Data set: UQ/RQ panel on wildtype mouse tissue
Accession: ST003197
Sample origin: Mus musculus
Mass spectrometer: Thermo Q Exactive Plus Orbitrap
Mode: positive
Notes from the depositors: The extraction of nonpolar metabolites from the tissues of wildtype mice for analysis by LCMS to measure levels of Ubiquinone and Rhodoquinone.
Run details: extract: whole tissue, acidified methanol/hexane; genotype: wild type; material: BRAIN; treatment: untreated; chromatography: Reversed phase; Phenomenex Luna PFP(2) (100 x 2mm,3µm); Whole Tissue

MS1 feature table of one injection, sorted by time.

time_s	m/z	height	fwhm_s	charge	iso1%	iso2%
583	910.945	5.8e4	1	-	-	-
583	801.833	4.4e4	1	-	-	-
583	800.173	3.4e4	1	-	-	-
583	765.237	8.6e4	2	-	-	-
583	826.475	8.3e4	1	-	-	-
583	818.603	7.5e4	1	-	-	-
583	882.000	6.8e4	1	-	-	-
583	610.741	6.2e4	2	-	-	-
583	996.402	5.9e4	1	-	-	-
583	900.750	3.9e4	1	-	-	-
583	650.429	3.1e4	3	-	-	-
583	631.774	3.0e4	2	-	-	-
583	876.977	9.7e4	1	-	-	-
583	816.996	7.8e4	1	-	-	-
583	844.990	7.4e4	1	-	-	-
583	921.376	7.4e4	2	-	-	-
583	717.562	7.1e4	3	-	-	-
583	931.954	6.4e4	1	-	-	-
583	785.478	6.4e4	2	-	-	-
583	923.952	5.0e4	1	-	-	-
583	719.560	4.7e4	3	-	-	-
583	702.192	4.3e4	2	-	-	-
583	800.841	3.8e4	1	-	-	-
583	730.218	3.0e4	1	-	-	-
583	836.957	9.8e4	3	-	-	-
583	940.447	9.7e4	2	-	-	-
583	879.978	8.2e4	1	-	-	-
583	787.015	6.2e4	2	-	-	-
583	669.417	5.7e4	1	-	-	-
584	938.432	9.3e4	1	1	82	-
584	907.953	7.2e4	1	-	-	-
584	808.021	6.7e4	2	-	-	-
584	997.400	5.8e4	2	-	-	-
584	743.446	5.5e4	2	-	-	-
584	775.020	9.2e4	3	-	-	-
584	785.009	8.9e4	1	-	-	-
584	851.987	8.7e4	1	-	-	-
584	924.942	6.9e4	1	-	-	-
584	761.037	6.6e4	3	-	-	-
584	656.571	5.6e4	3	-	-	-
584	913.951	5.1e4	1	-	-	-
584	724.527	5.0e4	3	-	-	-
584	702.331	3.7e4	1	-	-	-
584	912.455	8.1e4	1	-	-	-
584	898.958	8.1e4	3	-	-	-
584	942.446	7.7e4	2	2	72	-
584	925.455	7.5e4	2	-	-	-
584	899.952	7.4e4	2	-	-	-
584	917.947	7.2e4	2	2	123	-
584	960.361	5.7e4	2	-	-	-
584	982.394	5.5e4	2	-	-	-
584	954.788	5.4e4	2	-	-	-
584	721.582	4.5e4	2	-	-	-
584	887.461	9.2e4	1	-	-	-
584	883.989	8.8e4	2	-	-	-
584	908.940	8.7e4	1	-	-	-
584	800.033	8.5e4	3	-	-	-
584	774.040	8.5e4	2	-	-	-
584	824.984	8.5e4	2	-	-	-
584	893.951	8.3e4	1	1	81	-
584	874.983	8.1e4	2	-	-	-
584	986.413	8.1e4	2	-	-	-
584	811.017	6.4e4	2	-	-	-
584	943.942	5.9e4	1	-	-	-
584	890.970	5.2e4	2	-	-	-
584	650.626	2.8e4	1	-	-	-
584	920.953	8.7e4	1	-	-	-
584	907.442	7.9e4	1	2	96	-
584	808.007	7.6e4	3	-	-	-
584	801.027	7.5e4	3	-	-	-
584	979.403	7.4e4	2	-	-	-
584	818.046	7.3e4	1	-	-	-
584	953.425	7.2e4	1	-	-	-
584	902.956	6.9e4	2	-	-	-
584	973.405	6.6e4	1	-	-	-
584	882.987	6.4e4	2	-	-	-
584	742.551	6.3e4	2	-	-	-
584	945.453	6.3e4	1	-	-	-
584	786.021	4.2e4	1	-	-	-
584	619.301	2.8e4	2	-	-	-
584	872.988	8.3e4	2	2	143	-
584	798.011	7.8e4	2	-	-	-
584	924.459	7.5e4	2	-	-	-
584	914.951	6.2e4	2	-	-	-
584	721.573	5.9e4	3	-	-	-
584	705.562	5.8e4	4	-	-	-
584	695.502	4.8e4	3	-	-	-
584	618.788	3.1e4	1	-	-	-
584	875.980	8.5e4	3	-	-	-
584	941.448	7.9e4	2	2	70	-
584	891.972	7.5e4	2	-	-	-
584	796.031	7.4e4	3	-	-	-
584	932.949	6.8e4	1	1	75	88
584	904.960	6.6e4	1	-	-	-
584	972.389	5.7e4	1	-	-	-
584	626.201	5.6e4	1	-	-	-
584	823.968	5.3e4	1	-	-	-
584	673.868	4.3e4	2	-	-	-
584	765.063	3.8e4	3	-	-	-
584	881.984	9.4e4	1	-	-	-
